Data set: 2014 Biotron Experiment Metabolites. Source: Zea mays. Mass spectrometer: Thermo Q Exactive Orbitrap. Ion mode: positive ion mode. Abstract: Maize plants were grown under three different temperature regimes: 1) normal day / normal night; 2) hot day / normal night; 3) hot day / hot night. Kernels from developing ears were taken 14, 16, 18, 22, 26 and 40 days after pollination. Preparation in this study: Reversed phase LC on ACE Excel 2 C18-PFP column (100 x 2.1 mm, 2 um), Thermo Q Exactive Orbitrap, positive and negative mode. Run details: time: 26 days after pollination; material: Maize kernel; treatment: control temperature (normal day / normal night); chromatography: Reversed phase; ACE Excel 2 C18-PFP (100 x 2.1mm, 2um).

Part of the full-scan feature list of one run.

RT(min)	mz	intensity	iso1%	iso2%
0.83	202.0478	1.4e5	-	-
0.83	283.0112	1.1e5	-	-
0.83	112.0875	1.1e5	-	-
0.83	316.9586	1.1e5	-	-
0.83	402.1601	1.4e6	17	-
0.83	150.1125	1.2e6	-	-
0.83	383.0951	8.4e5	18	13
0.83	492.1934	6.6e5	22	-
0.83	309.1290	5.7e5	-	-
0.83	177.0620	4.3e5	-	-
0.83	191.0663	3.6e5	-	-
0.83	204.0094	2.5e5	-	-
0.83	130.0977	2.2e5	-	-
0.83	517.1741	2.0e5	-	-
0.83	445.1663	2.0e5	-	-
0.83	366.0709	1.9e5	-	-
0.83	358.1707	1.9e5	-	-
0.83	266.1599	1.7e5	-	-
0.83	140.0328	1.6e5	-	-
0.83	177.1003	1.5e5	-	-
0.83	471.0276	1.5e5	-	-
0.83	358.1124	1.2e5	-	-
0.83	445.0871	1.1e5	-	-
0.83	161.0449	9.9e4	-	-
0.83	423.1261	9.8e4	-	-
0.83	491.2088	8.8e4	-	-
0.84	166.0535	1.4e6	-	-
0.84	169.0975	1.4e6	-	-
0.84	198.0853	8.2e5	-	-
0.84	181.0709	6.0e5	-	-
0.84	647.1998	3.9e5	30	-
0.84	313.1130	3.8e5	-	-
0.84	113.0714	2.0e5	-	-
0.84	120.1024	1.8e5	-	-
0.84	145.1453	1.5e5	-	-
0.84	256.1027	1.5e5	-	-
0.84	282.1184	1.4e5	-	-
0.84	345.1387	1.4e5	-	-
0.84	407.0659	1.1e5	-	-
0.84	173.0424	9.9e4	-	-
0.84	142.0503	9.1e4	-	-
0.84	446.1514	9.7e5	21	-
0.84	190.1318	6.9e5	-	-
0.84	367.1215	6.1e5	-	-
0.84	266.0653	5.8e5	-	-
0.84	270.1005	5.2e5	-	-
0.84	185.0386	4.4e5	-	-
0.84	357.1048	2.0e5	-	-
0.84	356.0965	2.0e5	-	-
0.84	388.1442	1.7e5	-	-
0.84	411.0894	1.6e5	-	-
0.84	153.9560	1.4e5	-	-
0.84	478.1766	1.1e5	-	-
0.84	125.0714	9.7e4	-	-
0.85	88.0239	5.3e5	-	-
0.85	265.0230	4.3e5	-	-
0.85	280.9957	3.2e5	-	-
0.85	142.0268	2.6e5	-	-
0.85	129.0314	2.5e5	-	-
0.85	90.0921	2.1e5	-	-
0.85	128.0235	1.7e5	-	-
0.85	162.0075	1.2e5	-	-
0.85	316.9944	1.2e5	-	-
0.85	205.5524	1.1e5	-	-
0.85	157.0859	9.7e4	-	-
0.85	96.0451	8.2e4	-	-
0.85	416.1764	7.8e5	-	-
0.85	306.2138	5.5e5	-	-
0.85	196.5469	5.3e5	-	-
0.85	139.9824	3.9e5	-	-
0.85	113.9642	1.7e5	-	-
0.85	332.0861	1.5e5	-	-
0.85	94.0659	1.3e5	-	-
0.85	284.0796	1.2e5	-	-
0.85	279.1188	1.1e5	-	-
0.85	210.0460	1.1e5	-	-
0.86	201.0522	8.8e5	-	-
0.86	126.0530	6.6e5	-	-
0.86	136.9535	4.2e5	-	-
0.86	118.9430	3.9e5	-	-
0.86	267.0734	3.7e5	-	-
0.86	151.0392	3.3e5	-	-
0.86	148.9759	3.2e5	-	-
0.86	337.1104	3.0e5	-	-
0.86	122.0196	2.2e5	-	-
0.86	99.0040	1.4e5	-	-
0.86	397.0655	1.2e5	-	-
0.86	144.9614	1.1e5	-	-
0.86	201.5540	1.0e5	-	-
0.86	364.1004	8.5e4	-	-
0.86	90.5265	1.5e6	-	-
0.86	79.0187	1.0e6	-	-
0.86	291.1294	9.5e5	14	-
0.86	141.9590	8.2e5	-	-
0.86	140.5390	8.0e5	-	-
0.86	159.9693	7.3e5	-	-
0.86	131.5339	6.1e5	-	-
0.86	116.9667	4.5e5	-	-
0.86	158.9616	2.7e5	-	-
0.86	240.0712	2.3e5	-	-
0.86	126.9987	2.2e5	-	-
0.86	184.9859	2.0e5	-	-
0.86	227.0504	1.9e5	-	-
0.86	81.5213	1.7e5	-	-
0.86	150.0143	1.6e5	-	-
0.86	130.9654	1.4e5	-	-
0.86	353.0842	1.3e5	-	-
0.86	186.9566	1.1e5	-	-
0.86	102.0346	1.1e5	-	-
0.86	164.9483	1.0e5	-	-
0.86	192.0467	9.5e4	-	-
0.86	223.9885	9.2e4	-	-
0.87	439.1426	6.1e5	-	-
0.87	262.1036	4.5e5	-	-
0.87	159.0514	3.9e5	-	-
0.87	70.0134	3.0e5	-	-
0.87	100.0399	2.9e5	-	-
0.87	166.0865	2.9e5	-	-
0.87	434.1888	2.9e5	-	-
0.87	455.1162	2.5e5	-	-
0.87	135.9456	2.4e5	-	-
0.87	82.0272	1.3e5	-	-
0.87	101.0353	1.2e5	-	-
0.87	391.2841	9.3e4	-	-
0.88	105.1044	9.9e5	-	-
0.88	281.0709	4.3e5	-	-
0.88	178.0712	2.9e5	-	-
0.88	404.0252	1.8e5	-	-
0.88	448.1662	1.2e6	20	-
0.88	418.1555	6.6e5	-	-
0.88	298.0969	5.6e5	-	-
0.88	310.1135	5.4e5	-	-
0.88	475.1782	4.9e5	-	-
0.88	200.0762	4.2e5	-	-
0.88	191.1027	2.1e5	-	-
0.88	192.0868	1.6e5	-	-
0.89	462.1822	1.5e6	17	-
0.89	489.1935	1.1e6	-	-
0.89	182.0485	9.9e5	-	-
0.89	253.0707	9.9e5	15	-
0.89	241.0708	6.3e5	-	-
0.89	543.1314	6.2e5	35	-
0.89	270.1183	6.2e5	-	-
0.89	81.0343	5.5e5	-	-
0.89	277.0914	4.4e5	-	-
0.89	255.1075	4.1e5	-	-
0.89	123.5947	3.4e5	-	-
0.89	101.0240	3.4e5	-	-
0.89	115.0871	3.1e5	-	-
0.89	363.0686	3.0e5	-	-
0.89	702.2676	2.9e5	-	-
0.89	168.9896	2.7e5	-	-
0.89	126.0552	2.7e5	-	-
0.89	153.0759	2.5e5	-	-
0.89	238.0919	2.2e5	-	-
0.89	286.1135	2.0e5	-	-
0.89	505.1769	1.9e5	-	-
0.89	332.1551	1.9e5	-	-
0.89	113.0005	1.8e5	-	-
0.89	275.1350	1.7e5	-	-
0.89	173.0211	1.7e5	-	-
0.89	524.1645	1.7e5	-	-
0.89	93.0553	1.6e5	-	-
0.89	306.1186	1.5e5	-	-
0.89	368.1551	1.2e5	-	-
0.89	142.0867	1.1e5	-	-
0.89	174.0762	1.0e5	-	-
0.89	307.1027	1.5e6	16	-
0.89	235.1291	1.5e6	9	-
0.89	148.0967	1.3e6	-	-
0.89	276.1192	1.2e6	-	-
0.89	186.0763	1.1e6	8	-
0.89	117.0551	1.1e6	-	-
0.89	347.0946	1.1e6	-	-
0.89	187.1078	9.7e5	-	-
0.89	70.0660	9.1e5	-	-
0.89	247.0811	8.9e5	-	-
0.89	179.0485	7.2e5	-	-
0.89	223.0603	7.2e5	-	-
0.89	103.0397	6.8e5	-	-
0.89	509.1476	6.3e5	-	-
0.89	476.1970	6.1e5	-	-
0.89	689.2100	5.9e5	29	-
0.89	414.1603	5.9e5	-	-
0.89	652.2299	5.8e5	-	-
0.89	428.0365	5.6e5	-	-
0.89	594.2232	5.5e5	30	-
0.89	384.1498	5.1e5	-	-
0.89	405.0092	5.1e5	-	-
0.89	487.1656	5.0e5	-	-
0.89	117.0681	5.0e5	-	-
0.89	295.1027	4.6e5	-	-
0.89	112.0510	4.5e5	-	-
0.89	180.0325	4.4e5	-	-
0.89	229.0709	4.3e5	-	-
0.89	684.2553	4.2e5	-	-
0.89	251.0759	3.9e5	-	-
0.89	666.2448	3.8e5	-	-
0.89	133.0499	3.4e5	-	-
0.89	521.1656	3.3e5	-	-
0.89	472.1660	3.3e5	-	-
0.89	199.0601	3.2e5	-	-
0.89	211.0602	3.2e5	-	-
0.89	266.1237	3.2e5	-	-
0.89	190.1186	3.1e5	-	-
0.89	73.0293	2.8e5	-	-
0.89	638.2123	2.8e5	-	-
0.89	193.0498	2.7e5	-	-
0.89	181.0495	2.7e5	-	-
0.89	423.0902	2.5e5	-	-
0.89	110.0606	2.4e5	-	-
0.89	370.1710	2.4e5	-	-
0.89	712.2001	2.4e5	60	-
0.89	91.0396	2.3e5	-	-
0.89	236.1492	2.1e5	-	-
0.89	157.0499	2.1e5	-	-
0.89	590.0891	1.9e5	-	-
0.89	160.0971	1.8e5	-	-
0.89	314.1080	1.8e5	-	-
0.89	193.0710	1.8e5	-	-
0.89	139.0393	1.7e5	-	-
0.89	103.0622	1.7e5	-	-
0.89	344.1556	1.6e5	-	-
0.89	404.1761	1.5e5	-	-
0.89	125.0601	1.5e5	-	-
0.89	315.1283	1.5e5	-	-
0.89	296.0976	1.3e5	-	-
0.89	125.0965	1.2e5	-	-
0.89	241.1545	1.1e5	-	-
0.90	707.2236	1.3e6	27	9
0.90	101.0604	1.3e6	-	-
0.90	159.0655	9.7e5	-	-
0.90	477.1641	7.4e5	22	-
0.90	141.0549	5.4e5	-	-
0.90	113.0603	3.8e5	-	-
0.90	225.0159	3.8e5	-	-
0.90	187.0003	2.8e5	-	-
0.90	177.0759	2.7e5	-	-
0.90	218.1136	2.4e5	-	-
0.90	525.1667	2.0e5	63	-
0.90	337.1105	2.0e5	-	-
0.90	614.1813	2.0e5	-	-
0.90	266.1600	2.0e5	-	-
0.90	374.1651	1.9e5	-	-
0.90	192.1234	1.8e5	-	-
0.90	98.0607	1.8e5	-	-
0.90	280.0849	1.7e5	-	-
0.90	441.1005	1.6e5	-	-
0.90	489.1144	1.6e5	-	-
0.90	567.1043	1.6e5	-	-
0.90	312.1292	1.6e5	-	-
0.90	273.1193	1.5e5	-	-
0.90	137.0810	1.4e5	-	-
0.90	128.0457	1.3e5	-	-
0.90	666.1753	1.3e5	-	-
0.90	246.1815	1.2e5	-	-
0.90	524.1490	1.1e5	-	-
0.90	419.1596	1.1e5	-	-
0.90	386.1652	1.1e5	-	-
0.90	232.1292	1.1e5	-	-
0.90	71.0500	1.0e5	-	-
0.90	542.6446	1.0e5	-	-
0.90	175.1078	1.3e6	10	-
0.90	279.0474	5.0e5	-	-
0.90	324.0593	4.3e5	-	-
0.90	443.1235	2.2e5	-	-
0.90	279.0031	1.6e5	-	-
0.90	207.0057	1.5e5	-	-
0.91	159.0627	2.7e5	-	-
0.91	157.1226	1.2e5	-	-
0.91	704.2139	1.1e6	58	-
0.91	119.0165	6.5e5	-	-
0.91	599.1760	3.3e5	21	-
0.91	549.0932	2.5e5	-	-
0.91	294.0036	2.1e5	-	-
0.91	534.6597	2.0e5	-	-
0.91	875.7748	2.0e5	-	-
0.91	143.0342	1.7e5	-	-
0.91	143.0705	1.6e5	-	-
0.91	738.1527	1.5e5	-	-
0.91	114.0303	1.4e5	-	-
0.92	497.1480	8.0e5	20	-
0.92	492.1946	5.9e5	21	-
0.92	275.9931	4.2e5	-	-
0.92	124.0397	2.7e5	-	-
0.92	622.2192	2.2e5	-	-
0.92	564.2148	1.8e5	-	-
0.92	169.0584	1.6e5	-	-
0.92	185.0424	1.6e5	-	-
0.92	839.2662	1.5e5	-	-
0.92	104.0849	1.3e5	-	-
0.92	513.1216	1.2e5	-	-
0.92	100.0764	1.1e5	-	-
0.92	157.0864	1.1e5	-	-
0.92	414.0455	1.0e5	-	-
0.92	576.0979	8.7e4	-	-
0.92	219.0977	8.4e4	-	-
0.92	114.0555	3.1e5	-	-
0.92	136.0429	2.4e5	-	-
0.92	173.9851	1.8e5	-	-
0.92	112.0398	1.6e5	-	-
0.92	146.1654	1.6e5	-	-
0.92	155.0705	1.1e5	-	-
0.92	770.2349	9.4e4	-	-
0.92	96.0451	8.6e4	-	-
0.92	85.0655	8.3e4	-	-
0.92	119.0608	8.1e4	-	-
0.93	140.5390	3.5e5	-	-
0.93	599.6774	1.6e5	43	-
0.93	131.5339	1.1e5	-	-
0.93	148.0140	1.0e5	-	-
0.93	130.5260	9.9e4	-	-
0.93	149.0028	9.1e4	-	-
0.93	162.9918	8.3e4	-	-
0.93	281.0709	8.5e5	21	-
0.93	282.0783	5.2e5	24	-
0.93	163.9769	2.4e5	-	-
0.93	453.1369	2.3e5	-	-
0.93	265.0229	1.2e5	-	-
0.93	170.0426	1.1e5	-	-
0.93	155.0296	9.9e4	-	-
0.94	116.9864	3.4e5	-	-
0.94	139.0757	1.1e5	-	-
0.94	113.0464	8.1e4	-	-
0.94	238.0378	5.1e5	-	-
0.94	139.5311	4.9e5	-	-
0.94	97.5343	1.3e5	-	-
0.94	146.0451	1.0e5	-	-
0.94	148.5365	9.8e4	-	-
0.95	207.0523	6.0e5	18	-
0.95	132.9587	2.7e5	-	-
0.95	86.0264	2.6e5	-	-
0.95	428.1183	2.2e5	-	-
0.96	134.9967	2.5e5	-	-
0.96	289.0568	2.3e5	-	-
0.96	119.0820	2.2e5	-	-
0.96	129.0307	1.8e5	-	-
0.96	181.9874	1.0e5	-	-
0.96	407.0941	1.0e5	-	-
0.96	495.0207	9.5e4	-	-
0.96	364.9191	9.3e4	-	-
0.96	164.9847	8.5e4	-	-
0.96	95.0316	3.0e5	-	-
0.96	365.0866	2.7e5	-	-
0.96	518.1499	1.2e5	-	-
0.96	365.2876	9.7e4	-	-
0.97	104.1362	2.5e5	-	-
0.97	405.0981	2.1e5	-	-
0.97	104.0851	1.5e5	-	-
0.97	368.1131	1.8e5	-	-
0.97	739.1596	1.4e5	-	-
0.97	106.5395	1.1e5	-	-
0.98	541.1411	7.1e5	46	-
0.98	385.0926	3.2e5	-	-
0.98	225.0349	2.0e5	-	-
0.98	875.2715	2.8e5	37	-
0.98	712.7005	1.4e5	-	-
0.98	385.0444	1.2e5	-	-
0.98	567.1524	1.0e5	-	-
0.99	387.0875	4.6e5	15	-
0.99	367.0815	3.1e5	19	-
0.99	173.0291	1.7e5	-	-
0.99	212.5549	1.4e5	-	-
0.99	723.1874	1.4e5	-	-
0.99	387.0406	9.1e5	17	8
0.99	140.0686	3.9e5	-	-
0.99	354.1087	3.4e5	41	-
0.99	369.0296	2.4e5	-	-
0.99	482.1853	2.2e5	-	-
0.99	364.0934	1.6e5	-	-
0.99	136.0352	1.6e5	-	-
0.99	213.5490	1.3e5	-	-
1.00	370.0831	1.1e6	25	7
1.00	182.0339	1.1e5	-	-
1.00	392.0408	9.7e4	-	-
1.00	364.9230	9.6e4	-	-
1.00	371.5851	8.3e4	-	-
1.00	182.0292	4.1e5	-	-
1.00	443.0484	3.5e5	18	-
1.00	209.0498	3.1e5	-	-
1.00	405.0510	2.9e5	19	-
1.00	221.0598	2.0e5	-	-
1.00	201.0468	1.7e5	-	-
1.00	406.1327	1.3e5	-	-
1.00	386.0438	1.1e5	-	-
1.00	104.0847	1.0e5	-	-
1.00	369.0866	9.8e4	64	-
1.01	191.0389	1.5e6	14	-
1.01	219.5384	7.4e5	20	-
1.01	396.0347	4.1e5	-	-
1.01	397.0431	1.5e5	-	-
1.01	769.1943	8.4e4	-	-
1.02	159.0134	4.2e5	-	-
1.02	150.9692	3.4e5	-	-
1.02	240.0273	1.7e5	-	-
1.02	124.0397	1.7e5	-	-
1.02	111.0238	1.2e5	-	-
1.02	202.0408	1.4e5	-	-
1.02	138.0309	9.3e4	-	-
1.03	141.0140	3.2e5	-	-
